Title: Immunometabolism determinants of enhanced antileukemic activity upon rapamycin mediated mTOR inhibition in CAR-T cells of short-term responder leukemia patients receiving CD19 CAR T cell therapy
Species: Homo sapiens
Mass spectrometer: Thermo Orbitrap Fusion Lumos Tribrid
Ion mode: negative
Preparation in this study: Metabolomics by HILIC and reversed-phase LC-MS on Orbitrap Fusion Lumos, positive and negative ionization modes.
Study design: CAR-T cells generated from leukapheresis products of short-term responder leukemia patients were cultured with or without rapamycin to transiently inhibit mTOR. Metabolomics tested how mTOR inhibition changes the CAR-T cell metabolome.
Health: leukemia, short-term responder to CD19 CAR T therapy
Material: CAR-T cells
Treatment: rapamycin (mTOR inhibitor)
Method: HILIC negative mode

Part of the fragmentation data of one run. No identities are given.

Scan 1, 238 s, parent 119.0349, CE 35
59.014/100%

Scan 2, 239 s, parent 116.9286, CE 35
99.925/100%, 116.928/52%

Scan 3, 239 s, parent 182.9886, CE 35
68.995/100%, 112.985/35%

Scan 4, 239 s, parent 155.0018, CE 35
59.014/100%

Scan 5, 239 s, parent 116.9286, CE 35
100.926/100%, 59.014/8%

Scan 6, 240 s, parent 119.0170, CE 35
59.014/100%

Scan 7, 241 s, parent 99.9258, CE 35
59.014/100%

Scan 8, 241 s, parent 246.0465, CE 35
92.058/100%, 59.014/29%, 143.952/18%, 164.043/14%, 83.931/10%, 123.902/9%, 61.988/6%, 203.973/6%, 125.941/5%, 161.962/3%

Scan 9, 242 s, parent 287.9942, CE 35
59.014/100%, 60.017/13%

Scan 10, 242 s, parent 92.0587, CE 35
59.014/100%, 65.014/6%

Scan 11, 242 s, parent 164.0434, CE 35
92.058/100%

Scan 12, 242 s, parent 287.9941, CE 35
59.014/100%, 61.018/8%, 60.017/7%, 61.988/4%

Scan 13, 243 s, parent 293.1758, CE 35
221.154/100%, 193.159/52%, 236.105/48%, 220.146/47%, 136.089/43%, 192.115/26%, 96.960/16%, 71.014/15%, 249.186/11%, 293.176/10%, 177.092/7%, 205.123/7%, 61.988/4%, 99.009/3%

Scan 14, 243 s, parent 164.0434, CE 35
93.062/100%, 149.009/61%, 74.991/52%, 92.058/33%, 93.001/26%, 121.029/17%, 91.022/15%, 42.999/7%, 92.026/6%, 93.034/5%, 41.998/3%, 59.967/3%

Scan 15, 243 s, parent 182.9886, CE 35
68.995/100%, 112.985/36%, 40.019/3%

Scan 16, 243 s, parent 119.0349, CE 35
59.014/100%

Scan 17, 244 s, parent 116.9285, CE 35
99.925/100%, 116.928/55%

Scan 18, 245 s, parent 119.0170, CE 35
59.014/100%

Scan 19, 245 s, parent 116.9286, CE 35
100.926/100%, 59.014/9%

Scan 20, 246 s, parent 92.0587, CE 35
59.014/100%, 65.014/5%

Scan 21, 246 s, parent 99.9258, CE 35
59.014/100%

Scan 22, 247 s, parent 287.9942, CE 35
59.014/100%, 143.952/4%, 203.973/4%

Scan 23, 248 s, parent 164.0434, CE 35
92.058/100%

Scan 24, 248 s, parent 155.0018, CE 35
59.014/100%

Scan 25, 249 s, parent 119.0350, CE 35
59.014/100%

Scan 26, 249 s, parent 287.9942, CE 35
59.014/100%, 61.018/8%, 60.017/8%, 61.988/4%

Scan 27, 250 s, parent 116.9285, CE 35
99.925/100%, 116.928/55%

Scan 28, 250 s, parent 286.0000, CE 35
59.014/100%, 141.957/4%, 201.978/4%

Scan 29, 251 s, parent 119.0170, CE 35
59.014/100%

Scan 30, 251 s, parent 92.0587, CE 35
59.014/100%, 65.014/7%

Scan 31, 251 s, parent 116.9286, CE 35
100.926/100%, 59.014/9%

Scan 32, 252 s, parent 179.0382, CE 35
59.014/100%, 92.027/4%

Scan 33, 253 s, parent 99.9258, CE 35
59.014/100%

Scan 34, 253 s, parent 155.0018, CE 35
59.014/100%

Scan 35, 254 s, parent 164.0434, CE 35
92.058/100%

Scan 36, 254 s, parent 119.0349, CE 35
59.014/100%

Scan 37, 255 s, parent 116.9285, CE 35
99.926/100%, 116.928/53%

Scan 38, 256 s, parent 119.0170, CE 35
59.014/100%

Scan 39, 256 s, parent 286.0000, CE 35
59.014/100%, 141.957/4%, 201.978/3%

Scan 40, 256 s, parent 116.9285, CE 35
100.926/100%, 59.014/9%
